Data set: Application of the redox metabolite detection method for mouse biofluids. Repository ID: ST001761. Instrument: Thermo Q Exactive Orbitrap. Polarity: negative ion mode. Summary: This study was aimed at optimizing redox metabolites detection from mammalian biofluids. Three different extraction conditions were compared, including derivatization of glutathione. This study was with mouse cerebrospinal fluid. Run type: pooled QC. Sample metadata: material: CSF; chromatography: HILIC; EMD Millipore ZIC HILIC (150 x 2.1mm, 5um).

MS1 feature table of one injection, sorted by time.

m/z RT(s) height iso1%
394.966 5 2.7e5 -
257.981 5 4.8e4 -
134.047 8 4.1e4 -
394.966 12 2.4e5 15
257.982 12 5.5e4 -
394.966 20 7.9e4 -
360.888 21 4.1e4 -
115.076 23 3.4e5 -
93.019 23 2.9e4 -
96.977 26 8.9e4 -
394.966 27 4.0e4 -
93.019 27 3.1e4 -
134.047 30 4.2e4 -
220.936 32 6.5e4 -
138.056 32 2.7e4 -
394.965 35 4.7e4 -
100.986 35 2.0e5 -
116.934 35 4.3e4 -
115.076 36 3.0e5 -
93.018 39 3.3e4 -
134.047 44 3.7e4 -
121.030 46 2.8e5 -
321.211 47 2.8e4 -
147.030 49 1.6e5 -
394.965 49 5.5e4 -
135.030 50 1.9e5 -
115.076 52 3.3e5 -
134.047 52 3.1e4 -
169.087 53 3.8e4 -
194.082 56 2.8e4 -
121.030 58 2.8e5 -
135.945 58 1.9e5 -
161.046 61 2.9e4 -
204.913 62 6.8e4 -
93.019 62 3.7e4 -
115.076 65 3.3e5 -
96.977 67 8.8e4 -
394.966 67 4.8e4 -
169.087 67 4.1e4 -
362.993 67 3.2e4 -
100.986 68 2.4e5 -
294.904 70 3.9e4 -
232.925 70 3.2e4 -
134.047 73 3.5e4 -
115.076 77 3.5e5 -
121.030 77 2.9e5 -
191.108 77 2.9e4 -
125.061 77 2.9e4 -
147.030 82 2.0e5 -
394.965 82 4.0e4 -
154.947 83 4.4e4 -
135.030 85 2.1e5 -
96.977 85 1.1e5 -
146.966 91 4.4e4 -
116.929 92 4.2e4 -
94.993 92 3.4e4 -
115.076 94 3.3e5 -
93.019 94 3.4e4 -
76.970 95 2.5e5 -
135.030 95 2.1e5 -
134.047 97 4.3e4 -
234.158 101 2.8e4 -
334.896 106 3.8e4 -
266.151 110 8.7e4 -
267.144 110 2.9e4 -
228.014 112 1.4e5 -
435.958 112 1.1e5 -
671.984 112 5.0e4 -
507.975 112 4.8e4 53
394.007 112 4.2e4 -
456.964 112 3.2e4 -
410.012 112 3.2e4 -
438.991 112 3.1e4 -
336.021 112 2.9e4 -
293.143 112 2.7e4 -
485.992 113 1.3e5 19
313.079 113 5.1e4 -
506.979 113 1.7e5 -
280.952 113 8.3e4 -
378.981 113 6.7e4 -
798.253 113 5.5e4 -
378.987 113 4.1e4 -
265.029 113 4.0e4 -
305.019 113 3.9e4 -
213.143 113 3.8e4 -
259.985 113 3.4e4 -
868.987 113 3.3e4 -
784.237 113 3.3e4 -
298.047 113 3.1e4 -
199.134 113 2.7e4 -
332.006 115 1.4e5 -
291.003 115 3.5e5 18
454.968 115 3.4e5 14
169.992 115 2.4e5 -
391.025 115 1.5e5 20
349.009 115 1.4e5 25
317.990 115 1.3e5 -
456.940 115 1.2e5 -
492.963 115 9.2e4 -
260.992 115 9.0e4 -
180.012 115 7.9e4 -
275.979 115 7.8e4 -
224.002 115 5.8e4 -
689.155 115 5.4e4 45
290.991 115 5.3e4 -
151.981 115 4.9e4 -
251.013 115 4.7e4 -
123.999 115 3.6e4 -
167.005 115 3.4e4 -
309.280 115 3.1e4 -
675.140 115 2.9e4 -
334.994 116 8.1e4 -
115.076 116 3.4e5 -
275.008 116 3.0e5 15
76.970 116 2.8e5 -
152.989 116 2.5e5 -
818.973 116 2.1e5 39
440.953 116 1.9e5 16
416.948 116 1.7e5 18
274.001 116 1.2e5 -
276.988 116 6.9e4 -
522.910 116 5.2e4 -
854.971 116 4.4e4 -
209.987 116 4.3e4 -
220.147 116 3.8e4 -
185.969 116 3.3e4 -
168.012 116 3.1e4 -
251.096 116 3.1e4 -
277.181 116 2.9e4 -
138.002 116 2.7e4 -
471.977 118 9.5e4 18
377.009 118 3.3e4 -
89.024 118 3.1e5 -
223.028 118 1.4e5 -
411.979 118 1.2e5 -
456.974 118 1.2e5 30
374.073 118 7.2e4 -
236.096 118 5.1e4 -
393.022 118 4.1e4 -
240.059 118 3.2e4 -
241.057 118 2.9e4 -
239.060 119 2.3e5 -
349.977 119 8.3e4 -
269.139 119 3.8e4 -
493.958 119 3.6e4 -
193.008 119 3.4e4 -
332.975 119 3.2e4 -
251.483 119 2.8e4 -
457.943 119 2.8e4 -
163.062 121 1.7e5 -
437.241 121 4.7e4 -
350.985 121 3.6e4 -
257.030 121 3.4e4 -
164.061 121 3.1e4 -
184.968 121 2.7e4 -
136.974 121 2.7e4 -
299.026 122 4.2e4 -
220.147 122 4.0e4 -
258.006 122 2.9e4 -
185.155 124 1.7e5 12
320.896 124 6.4e4 26
173.118 124 3.6e4 -
230.997 124 3.5e4 -
313.057 124 3.5e4 -
232.925 124 2.9e4 -
394.965 125 9.9e4 -
360.888 125 3.4e4 -
294.904 127 3.0e4 -
204.913 127 5.2e4 -
166.041 128 9.2e4 -
228.932 130 1.0e5 -
149.010 130 8.3e4 -
280.903 130 3.5e4 -
153.092 130 3.4e4 -
197.958 130 3.0e4 -
115.076 131 3.4e5 -
86.000 131 8.1e4 -
394.966 131 4.8e4 -
285.025 131 4.3e4 -
438.991 131 3.0e4 -
315.036 133 6.8e4 19
346.051 134 2.9e4 -
185.987 134 8.1e4 -
197.996 134 7.1e4 -
206.950 134 6.7e4 -
146.966 134 4.3e4 -
220.147 134 3.8e4 -
276.932 134 3.2e4 -
244.906 134 3.2e4 -
96.985 134 3.0e4 -
103.999 134 2.9e4 -
242.176 136 3.4e5 17
89.043 136 6.2e4 -
298.914 136 5.7e4 -
393.982 136 3.9e4 -
226.181 136 3.6e4 -
347.062 137 1.3e5 16
259.046 137 5.3e4 -
260.929 137 3.0e4 -
156.943 137 2.9e4 -
225.008 139 4.9e4 -
394.965 139 5.5e4 -
156.007 139 4.3e4 -
105.936 139 2.8e4 -
228.015 140 2.0e5 -
295.898 140 2.9e4 -
547.953 140 2.9e4 -
228.051 140 1.0e5 -
170.028 140 7.0e4 -
228.160 140 5.2e4 -
257.240 140 3.7e4 -
107.050 140 3.7e4 -
184.025 140 2.9e4 -
203.922 140 2.7e4 -
147.020 142 4.3e5 -
115.076 142 3.4e5 -
122.002 142 1.1e5 -
214.036 142 5.6e4 -
369.952 142 5.0e4 -
126.976 142 3.5e4 -
207.139 142 2.7e4 -
207.012 143 2.8e5 -
413.954 143 2.1e5 -
216.051 143 1.0e5 -
178.984 143 6.5e4 -
185.028 143 5.3e4 -
156.030 143 4.9e4 -
212.020 143 4.1e4 -
301.974 145 7.3e4 -
220.493 145 4.9e4 -
163.077 145 4.3e4 -
525.963 145 3.8e4 -
223.980 145 3.0e4 -
341.967 145 3.0e4 -
159.103 145 2.9e4 -
135.002 145 2.8e4 -
632.972 145 2.7e4 -
277.029 146 3.7e5 11
394.994 146 5.8e4 -
480.975 146 3.3e4 -
547.077 146 3.1e4 -
560.993 146 3.5e5 33
351.003 146 2.5e5 20
127.985 146 2.4e5 -
141.983 146 2.2e5 -
235.492 146 2.0e5 -
424.991 146 2.0e5 20
303.036 146 1.6e5 12
428.002 146 1.2e5 24
471.992 146 1.1e5 19
309.102 146 1.0e5 -
179.000 146 1.0e5 -
126.996 146 8.5e4 -
176.036 146 8.5e4 -
353.007 146 8.3e4 -
197.012 146 7.7e4 -
110.991 146 7.5e4 -
244.497 146 7.3e4 -
178.010 146 7.1e4 -
537.963 146 6.7e4 -
241.035 146 6.4e4 -
143.980 146 6.2e4 -
336.996 146 5.3e4 -
95.014 146 5.0e4 -
305.010 146 4.7e4 -
254.013 146 4.4e4 -
133.012 146 4.4e4 -
148.999 146 4.2e4 -
414.957 146 4.2e4 -
415.949 146 4.1e4 -
398.004 146 4.0e4 -
187.025 146 3.9e4 -
342.988 146 3.8e4 -
646.988 146 3.8e4 -
155.072 146 3.7e4 -
123.009 146 3.2e4 -
226.036 146 3.2e4 -
429.919 146 2.9e4 -
490.882 148 1.5e5 11
518.051 148 1.1e5 24
149.036 148 4.0e5 9
107.061 148 2.3e5 -
240.051 148 1.8e5 12
461.041 148 1.6e5 25
259.034 148 1.5e5 -
201.040 148 1.3e5 -
151.051 148 1.1e5 -
483.023 148 1.0e5 17
122.025 148 7.2e4 -
229.023 148 7.1e4 -
213.964 148 5.1e4 -
136.054 148 5.1e4 -
106.017 148 4.6e4 -
169.087 148 4.5e4 -
497.093 148 4.1e4 -
662.982 148 3.9e4 38
199.098 148 3.9e4 -
152.035 148 3.6e4 -
293.051 148 3.4e4 -
269.016 148 3.3e4 -
183.103 148 2.9e4 -
111.045 148 2.9e4 -
394.965 149 5.8e4 -
410.961 149 3.7e4 -
426.955 149 3.6e4 -
180.034 149 3.0e4 -
273.025 151 4.8e4 -
149.097 151 3.2e4 -
206.950 151 3.2e4 -
190.975 152 5.6e4 -
124.040 152 3.8e4 -
224.083 152 3.6e4 -
201.113 152 2.7e4 -
185.003 154 4.0e4 -
236.048 154 3.9e4 -
99.045 154 3.1e4 -
292.986 154 3.0e4 -
123.056 154 2.9e4 -
277.145 154 2.9e4 -
605.971 156 4.2e5 26
337.991 156 2.3e5 13
403.963 156 9.6e4 -
148.987 156 5.5e4 -
764.974 156 5.1e4 -
518.959 156 3.6e4 -
396.948 156 3.5e4 -
443.956 156 3.4e4 -
96.009 156 2.9e4 -
183.995 157 2.3e5 -
171.012 157 1.3e5 -
111.020 157 3.4e4 -
381.956 157 3.3e4 -
350.009 157 3.3e4 -
290.990 159 3.3e5 11
179.000 159 9.8e4 -
306.019 159 7.4e4 -
607.966 159 6.0e4 -
136.017 159 5.0e4 -
139.051 159 4.3e4 -
382.006 159 3.4e4 -
573.999 159 3.1e4 -
169.098 159 2.8e4 -
280.207 159 2.8e4 -
152.043 159 2.7e4 -
413.942 160 3.8e5 17
275.041 160 3.4e5 9
101.024 160 2.8e5 -
394.966 160 5.8e4 -
183.984 160 4.7e4 -
145.014 160 4.6e4 -
627.955 160 4.5e4 -
155.000 160 4.2e4 -
258.062 160 3.8e4 -
187.061 160 3.8e4 -
246.034 160 3.6e4 -
268.236 160 2.7e4 -
149.000 162 1.6e5 -
181.991 162 8.5e4 -
224.986 162 3.6e4 -
215.956 162 3.3e4 -
178.984 163 1.1e5 -
131.071 163 5.9e4 -
92.025 163 3.4e4 -
153.031 163 3.0e4 -
256.046 164 1.5e5 17
337.980 165 1.1e5 -
96.977 165 1.1e5 -
139.994 165 3.7e4 -
78.011 165 3.3e4 -
100.040 165 3.0e4 -
204.913 166 2.8e4 -
561.970 167 3.4e4 -
115.076 168 3.9e5 -
245.030 168 3.3e5 -
261.937 168 2.5e5 -
307.960 168 1.7e5 -
148.987 168 7.9e4 -
93.019 168 3.8e4 -
128.009 168 3.5e4 -
193.992 168 3.4e4 -
384.963 169 1.2e5 18
126.012 169 1.1e5 -
179.001 169 1.0e5 -
399.943 169 6.7e4 -
218.985 169 6.3e4 -
214.036 169 4.8e4 -
179.056 169 4.3e4 -
127.004 169 3.7e4 -
110.981 169 3.6e4 -
155.071 169 3.2e4 -
533.992 169 2.7e4 -
125.036 171 3.2e5 7
101.061 171 2.4e5 -
284.956 171 1.1e5 -
305.052 171 5.7e4 -
126.976 171 4.4e4 -
199.961 171 3.9e4 -
115.040 172 2.6e5 -
83.014 172 1.5e5 -
98.001 172 8.6e4 -
